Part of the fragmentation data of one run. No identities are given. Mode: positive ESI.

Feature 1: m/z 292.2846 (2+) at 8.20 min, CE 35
59.0495 (100); 85.1017 (55); 71.0860 (49);
57.0703 (37); 117.0915 (24); 135.1022 (15);
275.2587 (5); 160.9019 (5); 99.1171 (5);
176.8757 (5); 83.0859 (3)

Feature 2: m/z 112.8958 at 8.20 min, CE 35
71.5920 (100); 73.0414 (87); 75.3482 (86);
83.2042 (83); 83.3253 (82); 52.4281 (81);
51.4503 (78)

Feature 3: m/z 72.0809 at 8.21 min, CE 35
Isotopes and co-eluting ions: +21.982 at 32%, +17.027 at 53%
72.0812 (100); 52.5325 (15); 68.5310 (14)

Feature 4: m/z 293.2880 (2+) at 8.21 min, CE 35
59.0495 (100); 149.0240 (49); 71.0860 (43);
57.0703 (40); 85.1015 (27); 173.5363 (27);
160.9020 (23); 86.1049 (22); 60.0527 (20);
176.8758 (20); 117.0916 (16); 135.1019 (15);
72.0892 (15); 58.0736 (14); 196.8785 (9);
118.8667 (9); 57.0715 (8); 175.3080 (8);
118.0951 (8); 281.8032 (8); 67.8389 (8);
548.1596 (8); 92.6699 (8); 184.3089 (8);
141.8404 (8); 584.4078 (8); 200.9750 (8);
135.9867 (7)

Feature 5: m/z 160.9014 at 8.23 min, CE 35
160.9017 (100); 86.8620 (40); 62.8878 (36);
53.0077 (36)

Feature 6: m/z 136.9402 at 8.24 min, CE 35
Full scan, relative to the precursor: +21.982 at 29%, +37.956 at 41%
81.0700 (100); 133.8414 (73); 107.0415 (68);
118.9100 (67)

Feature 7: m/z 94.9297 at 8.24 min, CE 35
51.7372 (100); 72.3086 (93); 79.9392 (79);
54.8351 (75); 66.2513 (75); 63.4661 (72)

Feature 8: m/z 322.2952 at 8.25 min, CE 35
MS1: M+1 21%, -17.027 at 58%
89.0604 (100); 160.9019 (75); 112.8962 (39);
309.3661 (26); 233.2483 (23); 237.9505 (22);
114.8934 (21); 255.0678 (21); 212.8524 (20);
57.9161 (19)

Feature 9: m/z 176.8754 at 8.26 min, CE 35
176.8759 (100); 75.9935 (28); 145.9564 (27);
73.9750 (24)

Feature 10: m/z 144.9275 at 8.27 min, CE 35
72.0446 (100); 54.0044 (84); 110.9718 (80);
82.0568 (77)

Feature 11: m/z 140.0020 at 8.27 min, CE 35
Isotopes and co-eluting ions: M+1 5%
69.0338 (100); 57.9113 (72); 110.0446 (71);
61.0120 (56); 70.0339 (55)

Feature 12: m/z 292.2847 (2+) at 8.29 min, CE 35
59.0495 (100); 71.0860 (53); 85.1016 (45);
57.0703 (40); 117.0915 (23); 135.1021 (15);
99.1170 (6); 160.9018 (5); 141.1643 (4);
275.2589 (4); 176.8760 (4); 69.0702 (4);
57.0337 (3)

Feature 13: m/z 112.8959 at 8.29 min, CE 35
112.8962 (100); 58.0141 (92); 110.1076 (77);
70.9419 (72)

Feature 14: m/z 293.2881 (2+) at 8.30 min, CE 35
59.0495 (100); 71.0860 (48); 149.0239 (48);
57.0702 (37); 85.1016 (35); 72.0892 (18);
60.0529 (17); 58.0735 (14); 160.9019 (14);
117.0916 (12); 176.8757 (11); 135.1020 (11);
86.1049 (9); 136.1054 (9); 173.9840 (9);
215.3443 (9); 66.5073 (9); 54.7451 (8);
390.2079 (8); 99.7725 (8); 153.8062 (8);
62.5328 (8); 222.8673 (7); 74.3711 (7);
402.0010 (7); 276.2619 (7); 190.5357 (7);
104.4228 (7)

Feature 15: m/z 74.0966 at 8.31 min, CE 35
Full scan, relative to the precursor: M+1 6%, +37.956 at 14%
74.0968 (100); 73.5999 (24)

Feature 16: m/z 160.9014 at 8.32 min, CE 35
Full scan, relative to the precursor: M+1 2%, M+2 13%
160.9019 (100); 72.0811 (69); 61.7066 (29);
52.3014 (28); 56.8145 (27); 57.1355 (27);
51.7811 (26); 57.8394 (26); 52.8427 (25);
104.1584 (25); 53.8798 (24); 66.5741 (24)

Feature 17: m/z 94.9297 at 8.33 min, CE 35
61.0932 (100); 50.5264 (87); 52.5599 (84);
92.7834 (82); 83.7856 (79)

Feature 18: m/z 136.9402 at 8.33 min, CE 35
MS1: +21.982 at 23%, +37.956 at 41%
81.0703 (100); 67.0546 (82); 71.0367 (78);
80.9638 (72); 64.8840 (69); 60.9690 (66);
58.0394 (60); 85.9494 (59); 85.9249 (56)

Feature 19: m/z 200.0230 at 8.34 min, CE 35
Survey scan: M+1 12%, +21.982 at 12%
74.0968 (100); 98.9757 (95); 149.9912 (69);
149.9846 (65); 71.8898 (50); 95.0182 (48);
77.8713 (44); 104.9907 (41); 101.9418 (40)

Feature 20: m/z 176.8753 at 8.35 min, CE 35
176.8758 (100); 51.9168 (25); 76.0982 (25);
74.0928 (24)

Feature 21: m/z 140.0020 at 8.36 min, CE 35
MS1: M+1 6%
69.0338 (100); 52.5662 (62); 137.8714 (61);
74.3225 (60); 73.6708 (57); 59.6927 (54)

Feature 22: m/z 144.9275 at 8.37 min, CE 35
80.4480 (100); 115.2545 (96); 82.1250 (90);
134.5719 (88); 111.9883 (86); 65.3360 (85);
76.6103 (84); 64.8354 (83); 58.5677 (82);
119.5598 (80); 89.9622 (80); 55.5752 (78);
75.2615 (77); 106.2901 (76); 80.5908 (72)

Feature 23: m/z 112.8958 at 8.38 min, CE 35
98.0932 (100); 54.9681 (91); 56.9613 (76)

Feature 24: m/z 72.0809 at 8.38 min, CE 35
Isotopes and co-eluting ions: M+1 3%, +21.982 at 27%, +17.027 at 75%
72.0813 (100); 68.4787 (20); 64.6334 (20);
67.3749 (18); 58.9440 (18)

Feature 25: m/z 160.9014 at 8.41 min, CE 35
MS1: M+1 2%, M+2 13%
160.9019 (100); 87.7160 (38); 62.5495 (36);
120.4451 (31); 83.2448 (29); 70.3688 (29)

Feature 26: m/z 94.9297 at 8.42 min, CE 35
64.9012 (100); 75.9371 (92); 78.0381 (91)

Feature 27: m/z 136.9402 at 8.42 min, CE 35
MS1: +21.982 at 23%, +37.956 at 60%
81.0702 (100); 88.4154 (64); 54.6802 (61);
66.6492 (61); 78.7857 (60); 64.8662 (60);
68.8166 (57); 55.5791 (57); 80.8457 (56);
64.8475 (55); 81.7707 (53); 52.5552 (51)

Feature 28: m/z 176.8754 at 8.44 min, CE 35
176.8759 (100); 133.5912 (26); 106.0836 (25);
129.3573 (24); 101.5158 (23); 154.6139 (23);
98.3570 (22); 56.9088 (21)

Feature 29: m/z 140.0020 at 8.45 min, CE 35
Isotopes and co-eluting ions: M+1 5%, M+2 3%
69.0337 (100); 67.5751 (91); 57.0537 (83);
77.7986 (80); 127.6262 (76); 74.6046 (71);
138.4564 (68); 50.2357 (65)

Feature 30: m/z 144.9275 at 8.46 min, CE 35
72.0810 (100); 75.8816 (78); 93.4920 (73);
134.3896 (70); 52.5996 (68); 54.6678 (68);
63.8455 (67); 75.7892 (65); 56.9478 (64)

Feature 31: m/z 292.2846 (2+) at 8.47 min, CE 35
59.0495 (100); 71.0860 (50); 85.1017 (48);
57.0703 (41); 117.0915 (21); 135.1021 (16);
160.9018 (4); 275.2592 (4); 69.0702 (3);
99.1171 (3); 57.0337 (3)

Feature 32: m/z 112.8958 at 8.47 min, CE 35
112.8962 (100); 53.8156 (86); 87.0263 (82);
66.1409 (79); 56.4198 (76); 100.4970 (74);
62.6588 (73); 52.1426 (71); 54.3118 (70)

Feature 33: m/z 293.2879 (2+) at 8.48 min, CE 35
59.0495 (100); 57.0702 (51); 71.0860 (43);
149.0242 (42); 85.1016 (37); 86.1049 (26);
60.0527 (25); 117.0914 (23); 118.0949 (15);
160.9020 (14); 176.8757 (13); 58.0735 (12);
72.0892 (10); 141.5656 (9); 140.2279 (9);
259.3326 (9); 92.8384 (8); 122.7705 (8);
133.3093 (8); 62.9681 (8); 92.5110 (8);
117.3983 (7)

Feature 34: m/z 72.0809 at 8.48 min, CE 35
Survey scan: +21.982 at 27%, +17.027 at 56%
72.0812 (100); 51.7127 (18); 58.2785 (16)

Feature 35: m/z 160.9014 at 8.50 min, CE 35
160.9019 (100); 73.3175 (30); 77.4912 (30);
139.4559 (30); 71.9197 (28); 108.3194 (28);
62.5216 (26); 64.8596 (26); 111.1548 (25);
105.9979 (25); 111.3714 (24); 106.2142 (24)

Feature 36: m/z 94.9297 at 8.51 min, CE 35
80.8080 (100); 55.8826 (75)

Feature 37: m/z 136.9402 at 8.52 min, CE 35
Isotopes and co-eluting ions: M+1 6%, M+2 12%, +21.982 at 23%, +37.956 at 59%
81.0701 (100); 119.0360 (84); 71.0067 (71);
122.8305 (69)

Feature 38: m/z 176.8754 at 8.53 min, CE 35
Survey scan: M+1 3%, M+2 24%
176.8763 (100); 120.0007 (20); 160.1312 (18);
82.9566 (17); 99.0612 (17); 56.9340 (17)

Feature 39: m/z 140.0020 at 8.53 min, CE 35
69.0338 (100); 108.3642 (58); 112.0841 (55);
62.0924 (54); 64.8778 (48); 69.2701 (47)

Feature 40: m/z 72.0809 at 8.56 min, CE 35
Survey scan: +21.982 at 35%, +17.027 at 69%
72.0812 (100); 59.6897 (13); 65.1358 (12);
60.1585 (12); 57.6771 (12); 69.0824 (11);
70.4154 (11); 52.5464 (11); 60.2969 (10);
59.2204 (10); 62.7880 (10)

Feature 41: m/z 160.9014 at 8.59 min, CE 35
160.9016 (100); 64.6941 (36); 73.7067 (36);
85.5585 (35); 53.1715 (34); 144.1033 (34);
52.6547 (33); 64.8421 (33); 86.8762 (32);
71.8139 (32); 59.6642 (31); 69.1599 (30)

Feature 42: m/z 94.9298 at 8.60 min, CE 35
76.8883 (100); 81.2879 (83); 86.8601 (80);
52.5094 (76); 50.4275 (73); 54.1209 (71)

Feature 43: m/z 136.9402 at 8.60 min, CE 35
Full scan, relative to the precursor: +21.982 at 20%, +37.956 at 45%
81.0702 (100); 127.0743 (53); 54.9553 (43)

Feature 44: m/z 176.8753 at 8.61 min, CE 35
176.8759 (100); 70.0654 (57); 71.0687 (53);
160.1931 (20)

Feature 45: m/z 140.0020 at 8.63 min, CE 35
69.0338 (100); 55.8956 (50); 83.8749 (46);
71.0238 (42)

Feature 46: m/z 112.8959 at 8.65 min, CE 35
70.0654 (100); 112.8963 (58); 65.0891 (31);
84.0088 (28)

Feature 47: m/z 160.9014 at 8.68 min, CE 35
160.9019 (100); 120.6010 (37); 125.7786 (33);
50.9132 (31); 74.3748 (30)

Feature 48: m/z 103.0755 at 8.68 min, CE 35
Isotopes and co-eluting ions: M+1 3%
86.0968 (100); 65.9920 (68); 78.9345 (62);
80.1076 (61)

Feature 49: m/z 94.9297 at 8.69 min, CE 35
62.3841 (100); 65.8850 (97); 53.8542 (94);
80.0079 (92); 51.8106 (92); 74.4837 (92);
58.2090 (89); 50.7939 (85); 55.8416 (85);
62.5293 (81)

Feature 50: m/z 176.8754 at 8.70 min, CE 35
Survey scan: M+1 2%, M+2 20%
176.8758 (100); 70.0655 (22); 122.1429 (16);
60.0558 (15); 171.1365 (14); 54.0224 (12);
115.0765 (12)

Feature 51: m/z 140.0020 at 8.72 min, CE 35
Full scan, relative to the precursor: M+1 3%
69.0338 (100); 61.8613 (67); 120.7852 (67);
57.0235 (61); 126.4714 (61); 62.8835 (60);
52.5577 (60); 123.3758 (60); 50.3799 (58);
77.5968 (55)

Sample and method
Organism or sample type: Vibrio cholerae
MS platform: Thermo Fusion Orbitrap
Study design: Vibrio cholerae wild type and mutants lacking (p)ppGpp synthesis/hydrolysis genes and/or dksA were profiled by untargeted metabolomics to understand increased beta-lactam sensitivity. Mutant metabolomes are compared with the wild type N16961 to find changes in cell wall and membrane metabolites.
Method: hilic pos
Strain: N16961 background
Material: bacterial cells
Sample: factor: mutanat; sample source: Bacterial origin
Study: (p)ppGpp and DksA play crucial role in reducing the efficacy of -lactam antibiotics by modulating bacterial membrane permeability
